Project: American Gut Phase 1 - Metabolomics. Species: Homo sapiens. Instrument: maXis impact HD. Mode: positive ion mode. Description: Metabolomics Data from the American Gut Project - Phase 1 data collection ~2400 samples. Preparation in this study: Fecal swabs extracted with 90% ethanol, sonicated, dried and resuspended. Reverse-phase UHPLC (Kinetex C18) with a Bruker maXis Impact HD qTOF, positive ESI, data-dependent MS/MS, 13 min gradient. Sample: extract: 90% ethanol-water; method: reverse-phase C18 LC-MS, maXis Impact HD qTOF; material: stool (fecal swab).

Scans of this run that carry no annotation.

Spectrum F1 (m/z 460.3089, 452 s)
445.3564 8
427.3568 100
367.3424 6
243.1385 5
233.1538 6
220.0659 8
217.1974 5
216.1148 9
180.1107 5
165.0931 71
164.0164 12
163.0334 5
162.0216 75
151.0766 9
137.0930 5
137.0591 9
130.0491 24
95.0834 8

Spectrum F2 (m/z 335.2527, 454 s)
335.2524 100
333.3313 11
333.2681 6
329.7470 8
326.8535 6
289.1367 13
227.1922 8
200.8535 8
125.1081 12
99.0820 12
95.0866 9
91.0531 9
81.0660 11

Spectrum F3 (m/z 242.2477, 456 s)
242.2454 100
200.8732 3
198.0613 6
165.1275 5
128.1485 6
121.0996 2
109.9902 3
85.0986 10

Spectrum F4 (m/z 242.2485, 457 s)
242.2502 100
191.1449 5
159.0966 5

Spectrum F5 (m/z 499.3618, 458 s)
499.3626 100
497.2488 4
480.2180 4
479.3446 4
461.3444 6
393.0811 3
386.2724 3
330.7435 4
317.3102 6
308.2255 3
254.1417 3
230.1487 4
216.1448 5
215.1598 4
168.0355 3
155.0140 5
151.0734 4
89.0581 5

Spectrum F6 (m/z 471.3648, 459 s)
471.3682 100
469.3277 12
468.3989 3
451.3824 2
427.2637 2
405.3718 2
346.3110 2
322.3195 3
291.2272 2
289.2059 2
242.2197 3
239.0392 2
238.1205 2
201.1254 3
187.0345 12
171.0626 2
161.0780 2
119.0824 2

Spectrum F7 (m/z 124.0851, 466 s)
124.0868 100
124.0364 3
123.1150 2
123.0909 17

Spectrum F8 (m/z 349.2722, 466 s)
349.2692 100
347.2515 6
347.2144 6
331.9564 6
179.1066 6
141.0787 6

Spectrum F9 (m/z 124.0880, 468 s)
124.0857 100
106.0315 2
82.0399 2
79.0523 2

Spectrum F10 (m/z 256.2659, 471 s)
256.2649 100
215.1535 5
175.0483 7
166.1670 4
121.0669 4

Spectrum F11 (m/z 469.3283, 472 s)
469.3286 100
467.5300 6
467.2243 4
466.5368 8
406.3745 3
335.2487 4
305.2784 3
293.9501 4
276.8140 5
270.2834 3
267.1188 4
244.1165 3
239.1219 4
188.0415 17
187.0350 63
165.0915 4
152.9947 4
133.0495 5

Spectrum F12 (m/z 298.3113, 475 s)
298.3128 100
296.2890 9
281.2339 8
259.0424 6
258.2798 8
257.2678 8
256.2636 59
239.2339 8
222.8907 8
214.1347 8
214.0926 7
212.1156 8
188.1185 6
187.1115 6
171.1081 6
133.0867 7
83.0863 9
81.0674 9

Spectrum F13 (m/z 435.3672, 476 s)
433.3632 27
433.2882 15
432.3749 13
415.3494 5
386.3304 7
297.2046 5
262.8846 5
213.0054 6
197.0139 5
192.1104 16
191.1038 20
164.0861 7
152.0784 12
152.0640 9
151.0753 100
142.0765 5
101.0588 5
98.9833 34

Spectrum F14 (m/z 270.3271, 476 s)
266.2426 41
265.2076 64
235.1274 67
230.0826 67
212.8601 56
199.1244 54
172.9754 79
85.1006 100

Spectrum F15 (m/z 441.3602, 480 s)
439.2692 89
439.1674 80
436.1935 83
382.2998 74
381.3217 66
373.2572 69
326.2958 71
325.1976 83
215.1409 71
203.1796 71
175.1518 66
173.0112 77
165.0934 86
163.1073 74
159.0807 100
109.0896 69
95.0851 94
83.0830 63

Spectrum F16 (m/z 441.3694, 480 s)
441.3680 100
439.2697 8
439.2286 9
425.3806 7
332.2700 7
311.2856 5
289.2480 6
238.0966 5
231.1747 5
229.1205 6
228.1659 7
204.1802 6
201.1612 6
192.9651 5
179.0824 9
177.1616 5
121.1021 7
115.0585 10

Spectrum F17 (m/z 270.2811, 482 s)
270.2796 100
227.1974 4
199.1008 4
189.9963 4
85.1053 5

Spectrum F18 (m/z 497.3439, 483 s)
497.3474 100
495.2987 8
494.7599 8
494.5626 16
467.8597 9
466.1943 8
440.8742 6
440.1943 7
366.3201 7
340.3183 7
325.2968 7
233.2230 9
231.0840 19
225.9435 7
168.0408 6
155.0124 5
147.1169 6
98.9857 9

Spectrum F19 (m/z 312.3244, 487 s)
312.3280 100
310.3144 8
310.2858 4
293.1787 4
270.2784 8
228.0513 7
131.1033 7
97.1011 4
88.0764 13
85.1030 4

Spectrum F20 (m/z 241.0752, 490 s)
225.0363 82
151.2004 63
136.1060 100
131.0861 47
113.1384 87
111.0097 84

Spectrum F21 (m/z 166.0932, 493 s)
166.0951 100
149.0701 5
125.0786 9
124.0869 59
84.0435 3

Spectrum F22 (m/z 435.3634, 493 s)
433.3018 19
433.2029 5
415.3330 6
415.3035 7
308.2028 7
298.1564 6
283.2711 5
267.1678 6
249.0838 5
222.1419 6
213.0042 10
199.0007 8
180.0009 13
169.0680 6
116.9916 8
103.0523 8
101.1264 8
98.9830 100

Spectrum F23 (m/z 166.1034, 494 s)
150.0634 13
136.1752 14
125.0718 29
124.0871 100
123.0902 13
84.0463 16
82.0650 10

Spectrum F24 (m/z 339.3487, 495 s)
339.3461 16
322.1411 5
321.3130 7
310.1667 6
303.3042 7
300.3100 6
299.3102 33
298.3143 100
280.1274 5
240.2287 5
240.0570 5
183.2095 8
110.8897 8
83.0834 7

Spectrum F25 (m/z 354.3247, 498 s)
354.3201 61
352.3580 7
350.2794 5
349.3112 8
332.3105 35
331.3001 100
314.2913 9
313.7974 5
313.2893 34
312.3352 7
175.1297 5
163.0985 5
147.0795 18
135.0816 5
131.0886 16
129.0731 15
95.0158 10
77.0045 11

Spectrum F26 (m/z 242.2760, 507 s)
224.1508 24
202.8773 30
192.7686 44
155.0595 46
85.0991 100

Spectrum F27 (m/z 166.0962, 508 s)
166.0982 100
148.0909 9
125.9654 8
124.0879 45
122.0728 8

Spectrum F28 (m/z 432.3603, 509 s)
432.3594 49
414.3445 7
370.2921 4
267.1672 6
217.1263 5
192.1089 7
191.1059 100
189.0907 10
179.0012 4
165.0814 4
164.0831 20
163.0749 4
160.0562 4
152.0812 16
151.0787 18
123.0792 4
111.1151 4
98.9837 24

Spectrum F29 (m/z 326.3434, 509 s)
326.3433 100
324.3145 5
324.2512 6
320.0818 7
313.1263 7
311.1271 10
310.3095 5
284.2914 31
247.2375 5
193.0395 5
113.1396 6

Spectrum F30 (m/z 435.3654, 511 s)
433.2975 10
377.2823 5
341.1802 5
335.1677 5
310.3095 8
268.1781 4
266.7327 5
266.0668 5
228.9731 6
217.1583 5
215.1616 5
212.9977 5
210.9744 4
197.0144 5
145.0997 4
120.0969 5
116.9947 10
98.9832 100
